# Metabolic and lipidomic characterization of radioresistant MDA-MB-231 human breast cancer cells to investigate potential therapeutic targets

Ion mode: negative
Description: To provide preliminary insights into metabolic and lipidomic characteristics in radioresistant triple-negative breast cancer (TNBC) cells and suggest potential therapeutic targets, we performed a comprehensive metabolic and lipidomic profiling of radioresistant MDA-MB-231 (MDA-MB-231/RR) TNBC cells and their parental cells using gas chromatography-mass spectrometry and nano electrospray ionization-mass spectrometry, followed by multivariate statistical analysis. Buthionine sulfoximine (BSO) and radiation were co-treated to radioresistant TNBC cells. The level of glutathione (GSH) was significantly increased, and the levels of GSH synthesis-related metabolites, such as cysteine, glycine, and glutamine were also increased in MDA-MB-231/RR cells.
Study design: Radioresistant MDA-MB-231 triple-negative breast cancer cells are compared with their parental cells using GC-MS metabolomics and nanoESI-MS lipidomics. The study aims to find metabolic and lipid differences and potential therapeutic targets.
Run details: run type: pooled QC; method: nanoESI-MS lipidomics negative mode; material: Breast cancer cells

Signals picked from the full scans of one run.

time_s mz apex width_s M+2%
53 538.1 7.0e3 10 -
53 607.9 6.4e3 10 -
53 612.0 6.4e3 8 -
53 613.1 5.2e3 8 -
53 580.2 4.8e3 10 -
53 1062.9 3.7e3 5 -
53 832.2 3.4e3 9 -
53 597.8 3.3e3 5 -
53 1039.6 2.8e3 3 -
53 630.2 3.8e3 10 -
53 590.5 3.8e3 2 -
53 533.7 3.5e3 1 -
53 716.5 2.9e3 6 -
53 537.8 5.1e3 8 -
53 719.6 4.0e3 4 -
53 862.5 3.1e3 1 -
53 843.5 2.8e3 1 -
53 808.6 6.6e3 9 -
53 606.6 5.6e3 6 -
53 592.1 5.4e3 2 -
53 626.1 3.9e3 8 -
53 792.5 3.6e3 7 -
53 568.2 6.9e3 6 -
53 810.2 4.8e3 15 -
53 551.1 4.3e3 8 -
53 748.1 3.7e3 1 -
53 791.4 3.6e3 6 -
53 837.5 3.4e3 17 -
53 783.4 3.3e3 3 -
53 748.5 6.0e3 5 -
53 534.2 5.0e3 5 -
53 508.8 4.7e3 2 -
53 579.0 4.1e3 2 -
53 632.1 4.1e3 9 -
53 613.5 3.8e3 7 -
53 722.7 3.4e3 6 -
53 776.5 3.1e3 5 -
53 820.5 2.9e3 8 -
54 557.1 5.5e3 10 -
54 835.8 4.3e3 1 -
54 888.8 3.9e3 3 -
54 777.6 3.2e3 3 -
54 1040.9 3.2e3 1 -
54 536.3 7.0e3 1 -
54 589.0 4.5e3 12 -
54 816.5 3.3e3 2 -
54 835.0 3.1e3 3 -
54 558.4 6.7e3 8 -
54 630.9 3.9e3 10 -
54 1064.4 3.8e3 7 -
54 744.6 3.0e3 5 -
54 508.1 2.8e3 5 -
54 887.6 6.7e3 5 -
54 511.3 5.1e3 5 -
54 600.0 4.5e3 11 -
54 1038.7 3.6e3 5 -
54 1040.7 3.4e3 6 -
54 641.2 3.2e3 3 -
54 773.6 3.2e3 5 -
54 592.8 3.0e3 3 -
54 911.6 2.8e3 5 -
54 596.1 6.8e3 8 -
54 612.9 4.9e3 3 -
54 577.7 4.9e3 1 -
54 784.1 4.7e3 11 -
54 588.5 4.1e3 4 -
54 809.6 4.0e3 6 -
54 750.6 3.9e3 7 -
54 861.5 3.6e3 4 -
54 1042.3 3.1e3 6 -
54 609.8 6.0e3 4 -
54 590.0 5.7e3 4 -
54 1066.5 4.9e3 4 -
54 597.2 4.3e3 9 -
54 721.6 3.1e3 6 -
54 596.8 3.1e3 2 -
54 783.4 2.9e3 6 -
54 616.0 6.6e3 6 -
54 819.4 5.1e3 6 -
54 1066.7 4.6e3 6 -
54 598.4 3.9e3 6 -
54 750.7 3.8e3 3 -
54 805.5 3.7e3 7 -
54 589.2 3.5e3 1 -
54 833.2 2.9e3 5 -
54 559.9 5.6e3 19 -
54 615.5 4.5e3 5 -
54 805.7 4.2e3 1 -
54 861.6 4.0e3 4 -
55 807.5 6.9e3 5 -
55 789.4 6.7e3 27 -
55 607.0 6.2e3 12 -
55 509.4 4.6e3 1 -
55 757.7 4.5e3 3 -
55 591.0 3.7e3 7 -
55 640.0 3.2e3 5 -
55 806.1 3.0e3 1 -
55 590.6 3.0e3 2 -
55 760.8 7.1e3 4 -
55 863.6 6.8e3 5 -
